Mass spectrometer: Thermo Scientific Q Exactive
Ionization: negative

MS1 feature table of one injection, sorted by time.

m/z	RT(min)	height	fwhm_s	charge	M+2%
178.884	16.25	1.4e5	36	-	-
336.888	16.25	1.1e5	42	-	-
196.904	16.25	4.4e4	7	-	-
97.000	16.27	2.5e5	2	-	-
122.025	16.27	4.3e4	4	-	-
155.063	16.28	3.9e4	33	-	-
159.965	16.29	1.4e5	44	-	-
116.035	16.30	6.1e4	20	-	-
94.951	16.33	9.2e4	17	-	-
78.936	16.33	8.6e4	16	-	-
197.895	16.34	1.2e5	36	-	-
194.937	16.34	5.7e4	38	-	-
412.883	16.35	6.1e4	31	-	-
454.839	16.35	5.5e4	35	-	-
80.963	16.37	5.1e4	55	-	-
158.925	16.37	4.5e4	39	-	-
94.951	16.38	9.2e4	5	-	-
334.880	16.38	8.1e4	34	-	-
140.964	16.38	5.8e4	5	-	-
296.870	16.38	3.8e4	32	-	-
96.939	16.39	2.5e5	11	-	-
314.880	16.39	2.2e5	35	-	-
156.999	16.39	1.2e5	10	-	-
356.862	16.39	7.9e4	40	-	-
122.025	16.39	4.5e4	13	-	-
294.906	16.39	4.3e4	48	-	-
176.936	16.40	3.5e5	39	-	-
274.873	16.40	3.3e5	35	-	-
275.872	16.40	5.1e4	35	-	-
278.950	16.40	4.7e4	35	-	-
97.000	16.43	2.5e5	7	-	-
292.924	16.43	9.5e4	35	-	-
78.981	16.43	8.3e4	16	-	-
194.901	16.43	6.1e4	21	-	-
167.983	16.43	5.8e4	46	-	-
141.071	16.43	5.8e4	12	-	-
130.135	16.43	4.7e4	15	-	-
276.895	16.44	1.0e5	46	-	-
94.951	16.45	9.4e4	3	-	-
78.936	16.45	8.3e4	3	-	-
98.974	16.50	1.4e5	62	-	-
156.999	16.50	1.2e5	6	-	-
95.010	16.50	1.0e5	11	-	-
174.937	16.50	6.3e4	35	-	-
155.064	16.50	4.2e4	10	-	-
253.924	16.50	4.0e4	38	-	-
94.951	16.52	1.0e5	5	-	-
352.850	16.52	8.5e4	35	-	-
78.937	16.52	7.8e4	5	-	-
97.000	16.53	2.2e5	3	-	-
236.903	16.53	2.1e5	36	-	-
274.880	16.53	4.5e4	38	-	-
130.135	16.53	4.1e4	8	-	-
374.847	16.53	4.0e4	30	-	-
272.924	16.53	3.8e4	37	-	-
98.956	16.54	5.0e4	36	-	-
156.936	16.54	4.9e4	37	-	-
175.947	16.55	6.9e4	39	-	-
97.000	16.56	2.4e5	8	-	-
121.031	16.56	6.0e4	15	-	-
194.901	16.56	5.6e4	7	-	-
96.985	16.56	5.3e4	4	-	-
95.010	16.57	9.0e4	4	-	-
97.000	16.58	1.3e5	4	-	-
348.913	16.58	7.8e4	36	-	-
116.035	16.59	6.1e4	8	-	-
140.964	16.59	5.8e4	8	-	-
154.941	16.59	4.2e4	8	-	-
95.010	16.61	1.1e5	4	-	-
78.981	16.61	7.9e4	12	-	-
141.070	16.61	5.8e4	12	-	-
192.911	16.62	1.3e5	46	-	-
95.976	16.63	9.5e4	36	-	-
96.939	16.65	2.4e5	10	-	-
94.951	16.65	1.1e5	4	-	-
78.936	16.65	7.7e4	4	-	-
356.898	16.65	3.7e4	37	-	-
234.914	16.66	3.9e5	38	-	-
196.903	16.66	6.7e4	28	-	-
200.943	16.66	5.3e4	43	-	-
270.926	16.66	4.9e4	32	-	-
278.921	16.66	4.1e4	38	-	-
195.906	16.67	4.3e5	41	-	-
252.924	16.67	4.0e5	39	-	-
330.902	16.67	1.4e5	36	-	-
312.891	16.67	1.3e5	37	-	-
350.861	16.67	1.1e5	30	1	-
358.887	16.67	5.3e4	38	-	-
95.010	16.68	1.2e5	11	-	-
314.931	16.68	4.9e4	40	-	-
176.944	16.68	4.1e4	43	-	-
198.983	16.69	7.6e4	43	-	-
235.913	16.69	4.1e4	36	-	-
270.889	16.69	3.9e4	39	-	-
196.904	16.70	5.1e4	8	-	-
196.910	16.70	4.2e4	41	-	-
86.000	16.71	2.2e5	110	-	-
78.981	16.71	7.4e4	10	-	-
141.071	16.71	6.3e4	10	-	-
155.063	16.71	4.9e4	5	-	-
273.883	16.72	1.5e5	36	-	-
156.998	16.72	1.5e5	19	-	-
122.025	16.72	4.5e4	19	-	-
137.028	16.73	4.0e4	58	-	-
96.939	16.74	2.3e5	6	-	-
116.035	16.74	5.3e4	11	-	-
95.980	16.76	4.1e5	201	-	-
97.000	16.76	2.1e5	7	-	-
227.005	16.78	1.2e5	67	-	-
313.931	16.78	7.0e4	5	-	-
278.001	16.78	5.6e4	6	-	-
96.939	16.79	2.1e5	8	-	-
94.951	16.79	1.3e5	12	-	-
78.936	16.79	6.8e4	17	-	-
145.098	16.79	5.3e4	61	-	-
154.940	16.79	5.3e4	16	-	-
157.052	16.79	4.5e4	3	-	-
96.960	16.80	2.0e5	2	-	-
157.055	16.80	6.5e4	4	-	-
146.966	16.81	3.2e5	5	-	-
96.985	16.83	7.5e4	27	-	-
155.063	16.83	4.4e4	4	-	-
192.958	16.84	2.7e5	4	-	-
120.020	16.86	8.2e4	42	-	-
121.014	16.86	6.8e4	61	-	-
82.030	16.87	7.5e4	59	-	-
134.926	16.87	4.9e4	11	-	-
365.052	16.87	4.1e4	22	-	-
157.053	16.88	3.9e5	4	-	-
162.940	16.88	2.7e5	12	-	-
97.000	16.88	2.0e5	8	-	-
78.981	16.88	6.6e4	10	-	-
130.134	16.88	4.8e4	12	-	-
155.066	16.89	5.5e4	11	-	-
160.949	16.90	3.9e5	11	-	-
77.015	16.90	1.2e5	17	-	-
117.955	16.90	4.5e4	12	-	-
180.038	16.90	4.2e4	47	-	-
77.969	16.90	3.7e4	34	-	-
116.960	16.91	2.6e5	11	-	-
150.947	16.91	4.9e4	10	-	-
132.946	16.91	4.9e4	10	-	-
96.977	16.92	2.5e5	189	-	-
256.947	16.92	2.1e5	9	-	-
130.061	16.92	1.9e5	284	-	-
232.903	16.92	1.6e5	15	-	-
330.880	16.92	1.3e5	11	-	-
296.882	16.92	1.1e5	8	-	-
238.859	16.92	1.0e5	8	-	-
95.986	16.92	6.8e4	11	-	-
107.036	16.92	6.3e4	10	-	-
161.945	16.92	6.2e4	10	-	-
274.904	16.92	4.0e4	7	-	-
106.041	16.93	3.5e5	13	1	-
252.893	16.93	2.6e5	8	-	-
292.924	16.93	1.8e5	9	-	-
256.966	16.93	9.7e4	9	-	-
334.839	16.93	9.7e4	6	-	-
196.945	16.93	9.2e4	12	-	-
296.901	16.93	8.3e4	6	-	-
216.994	16.93	8.0e4	12	-	-
116.035	16.93	5.4e4	10	-	-
78.981	16.93	5.3e4	9	-	-
292.828	16.93	5.0e4	7	-	-
298.862	16.93	3.9e4	7	-	-
210.882	16.93	3.9e4	6	-	-
368.912	16.93	3.7e4	6	-	-
294.903	16.94	3.1e5	10	-	-
97.000	16.94	1.8e5	8	-	-
270.003	16.94	1.6e5	30	-	-
196.926	16.94	1.3e5	9	-	-
155.065	16.94	5.9e4	4	-	-
336.818	16.94	4.0e4	7	-	-
330.956	16.94	3.9e4	8	-	-
230.913	16.95	1.4e5	8	-	-
156.005	16.95	1.0e5	60	-	-
121.031	16.95	8.5e4	17	-	-
270.935	16.95	7.8e4	11	-	-
194.937	16.95	6.4e4	11	-	-
139.976	16.95	6.1e4	11	-	-
358.800	16.95	4.9e4	6	-	-
139.995	16.95	4.2e4	9	-	-
72.969	16.95	4.0e4	10	-	-
214.956	16.95	3.9e4	7	-	-
93.046	16.95	3.8e4	14	-	-
144.973	16.95	3.8e4	8	-	-
142.975	16.96	3.8e5	13	-	-
212.957	16.96	2.6e5	9	-	-
141.070	16.96	2.3e5	6	-	-
276.854	16.96	1.4e5	6	-	-
290.935	16.96	1.1e5	7	-	-
320.844	16.96	7.1e4	6	-	-
91.030	16.96	4.4e4	13	-	-
256.864	16.96	3.8e4	5	-	-
119.035	16.97	2.9e5	264	-	-
96.939	16.97	1.8e5	9	-	-
280.908	16.97	1.4e5	7	-	-
94.951	16.97	1.1e5	12	-	-
160.968	16.97	9.9e4	12	-	-
143.970	16.97	7.5e4	12	-	-
318.864	16.98	2.2e5	7	-	-
314.906	16.99	2.4e5	7	-	-
112.986	16.99	2.3e5	318	-	-
214.940	16.99	1.8e5	7	-	-
194.908	16.99	1.7e5	7	-	-
180.952	16.99	1.5e5	7	-	-
282.888	16.99	7.5e4	6	-	-
198.963	16.99	6.5e4	7	-	-
378.886	16.99	6.1e4	6	-	-
159.973	16.99	5.1e4	9	-	-
159.103	16.99	4.5e4	91	-	-
222.885	17.00	1.2e5	6	-	-
304.870	17.00	8.2e4	5	-	-
342.826	17.00	7.6e4	6	-	-
424.829	17.00	4.3e4	3	-	-
240.973	17.01	2.6e5	7	-	-
216.929	17.01	2.0e5	7	-	-
157.005	17.01	9.5e4	16	-	-
386.873	17.01	8.8e4	5	-	-
118.952	17.01	8.6e4	6	-	-
358.857	17.01	7.5e4	5	-	-
206.911	17.01	5.7e4	6	-	-
312.917	17.01	5.4e4	5	-	-
238.901	17.01	5.3e4	3	-	-
78.937	17.01	5.1e4	9	-	-
374.927	17.01	4.8e4	6	-	-
402.847	17.01	4.5e4	6	-	-
130.040	17.01	4.3e4	14	-	-
338.867	17.01	4.2e4	3	-	-
158.925	17.01	4.2e4	7	-	-
295.964	17.01	4.1e4	3	-	-
276.950	17.02	3.6e5	8	-	-
260.880	17.02	3.0e5	6	-	-
144.975	17.02	2.6e5	4	-	-
112.052	17.02	2.6e5	124	-	-
342.883	17.02	2.4e5	5	-	-
326.852	17.02	2.2e5	5	-	-
362.912	17.02	1.3e5	5	-	-
304.889	17.02	9.1e4	3	-	-
366.844	17.02	7.9e4	3	-	-
336.888	17.02	7.3e4	3	-	-
320.920	17.02	7.3e4	6	-	-
388.852	17.02	6.4e4	3	-	-
122.025	17.02	4.8e4	9	-	-
168.981	17.02	4.6e4	51	-	-
238.876	17.02	3.8e4	5	-	-
134.973	17.03	2.6e5	8	-	-
264.935	17.03	2.0e5	5	-	-
274.961	17.03	1.5e5	7	-	-
256.921	17.03	1.4e5	5	-	-
396.909	17.03	1.2e5	7	-	-
358.953	17.03	9.6e4	8	-	-
95.010	17.03	9.5e4	11	-	-
482.871	17.03	8.9e4	7	-	-
296.959	17.03	8.2e4	5	-	-
128.045	17.03	7.5e4	309	-	-
478.912	17.03	6.4e4	3	-	-
240.890	17.03	6.4e4	5	-	-
254.932	17.03	6.0e4	3	-	-
412.883	17.03	6.0e4	9	-	-
364.891	17.03	5.7e4	4	-	-
468.876	17.03	5.6e4	6	-	-
432.816	17.03	5.4e4	4	-	-
386.892	17.03	4.8e4	3	-	-
384.894	17.04	3.6e5	6	-	-
336.971	17.04	3.5e5	8	-	-
400.925	17.04	3.2e5	6	-	-
310.878	17.04	2.9e5	5	-	-
280.927	17.04	1.8e5	7	-	-
334.896	17.04	1.7e5	11	-	-
198.966	17.04	1.3e5	7	-	-
424.886	17.04	1.3e5	4	-	-
416.842	17.04	1.1e5	5	-	-
260.937	17.04	1.0e5	5	-	-
322.893	17.04	9.5e4	5	-	-
182.989	17.04	8.8e4	11	-	-
288.896	17.04	7.9e4	7	-	-
288.915	17.04	7.7e4	6	-	-
272.922	17.04	7.3e4	6	-	-
284.899	17.04	5.8e4	5	-	-
444.934	17.04	5.6e4	2	-	-
418.891	17.04	5.2e4	2	-	-
260.999	17.04	4.6e4	5	-	-
176.044	17.04	4.5e4	6	-	-
141.051	17.04	4.1e4	6	-	-
442.936	17.05	4.1e5	8	-	-
458.967	17.05	3.1e5	8	-	-
466.897	17.05	2.5e5	7	-	-
392.881	17.05	2.2e5	7	-	-
400.868	17.05	1.4e5	10	-	-
370.899	17.05	1.4e5	6	-	-
141.034	17.05	1.4e5	7	-	-
320.914	17.05	1.2e5	7	-	-
350.870	17.05	1.1e5	7	-	-
177.983	17.05	1.0e5	10	-	-
296.943	17.05	1.0e5	6	-	-
345.954	17.05	8.0e4	3	-	-
179.976	17.05	7.8e4	10	-	-
444.915	17.05	6.7e4	6	-	-
248.939	17.05	6.0e4	3	-	-
140.799	17.05	5.1e4	4	-	-
224.916	17.05	4.9e4	6	-	-
228.119	17.05	4.5e4	111	-	-
130.135	17.05	4.4e4	9	-	-
157.053	17.06	3.3e5	10	-	-
201.020	17.06	2.3e5	15	-	-
164.978	17.06	1.1e5	7	-	-
362.931	17.06	1.0e5	7	-	-
506.889	17.06	7.9e4	6	-	-
490.858	17.06	7.9e4	5	-	-
131.083	17.07	2.9e5	14	-	-
482.928	17.07	2.1e5	8	-	-
346.938	17.07	1.8e5	8	-	-
158.939	17.07	1.7e5	5	-	-
452.902	17.07	1.2e5	6	-	-
80.012	17.07	8.5e4	6	-	-
542.892	17.07	7.1e4	6	-	-
155.064	17.07	6.9e4	3	-	-
223.128	17.07	3.0e5	3	-	-
99.038	17.07	2.4e5	7	-	-
98.975	17.07	2.0e5	8	-	-
510.944	17.07	1.9e5	11	-	-
181.088	17.07	1.8e5	5	-	-
564.931	17.07	1.6e5	7	-	-
194.906	17.07	1.6e5	3	-	-
500.977	17.07	1.5e5	9	-	-
428.941	17.07	1.3e5	8	-	-
378.962	17.07	1.0e5	7	-	-
385.954	17.07	9.7e4	8	-	-
206.950	17.07	8.7e4	7	-	-
178.980	17.07	6.9e4	7	-	-
348.917	17.07	6.9e4	4	-	-
404.979	17.07	4.6e4	3	-	-
144.975	17.08	3.6e5	12	-	-
474.884	17.08	1.7e5	8	-	-
540.969	17.08	1.2e5	5	-	-
402.917	17.08	1.1e5	9	-	-
370.918	17.08	1.1e5	5	-	-
306.919	17.08	1.1e5	6	-	-
304.946	17.08	1.0e5	7	-	-
484.920	17.08	8.6e4	6	-	-
514.876	17.08	6.4e4	3	-	-
596.879	17.08	5.5e4	4	-	-
101.981	17.09	3.0e5	5	-	-
408.912	17.09	3.0e5	6	-	-
98.975	17.09	2.7e5	7	-	-
490.915	17.09	2.5e5	8	-	-
462.938	17.09	2.1e5	11	-	-
548.900	17.09	1.9e5	8	-	-
630.903	17.09	1.4e5	4	-	-
248.961	17.09	1.2e5	9	-	-
242.965	17.09	6.9e4	7	-	-
376.907	17.10	4.2e5	11	-	-
304.940	17.10	3.6e5	16	-	-
380.935	17.10	3.4e5	10	-	-
436.928	17.10	2.2e5	7	-	-
268.924	17.10	2.2e5	8	-	-
240.947	17.10	1.9e5	14	-	-
556.887	17.10	1.7e5	8	-	-
416.899	17.10	1.6e5	7	-	-
354.925	17.10	1.4e5	6	-	-
74.024	17.10	1.3e5	2	-	-
544.941	17.10	1.2e5	7	-	-
280.969	17.10	1.0e5	7	-	-
534.905	17.10	9.9e4	6	-	-
580.848	17.10	7.2e4	3	-	-
427.957	17.10	7.2e4	7	-	-
138.971	17.10	5.8e4	8	-	-
728.881	17.10	3.8e4	3	-	-
244.963	17.11	4.1e5	11	-	-
458.910	17.11	3.4e5	8	-	-
418.974	17.11	2.8e5	10	-	-
572.918	17.11	2.5e5	9	-	-
322.995	17.11	2.5e5	20	-	-
330.964	17.11	2.3e5	7	-	-
346.957	17.11	2.2e5	9	-	-
205.974	17.11	2.0e5	11	-	-
638.890	17.11	1.8e5	8	-	-
232.925	17.11	1.6e5	3	-	-
388.922	17.11	1.1e5	7	-	-
486.983	17.11	1.1e5	12	-	-
82.003	17.11	1.1e5	6	-	-
496.949	17.11	9.2e4	3	-	-
365.964	17.11	8.4e4	5	-	-
143.999	17.11	7.7e4	7	-	-
180.933	17.12	1.8e5	7	-	-
232.979	17.12	1.8e5	6	-	-
646.935	17.12	9.8e4	5	-	-
173.957	17.12	9.3e4	3	-	-
386.949	17.12	8.1e4	8	-	-
222.915	17.13	4.0e5	6	-	-
345.962	17.13	2.4e5	9	-	-
232.965	17.13	2.0e5	12	-	-
141.967	17.13	2.0e5	7	-	-
304.856	17.13	2.0e5	3	-	-
246.859	17.13	1.0e5	7	-	-
262.878	17.13	1.0e5	2	-	-
212.091	17.13	9.9e4	7	-	-
498.902	17.13	9.5e4	8	-	-
344.814	17.13	8.9e4	3	-	-
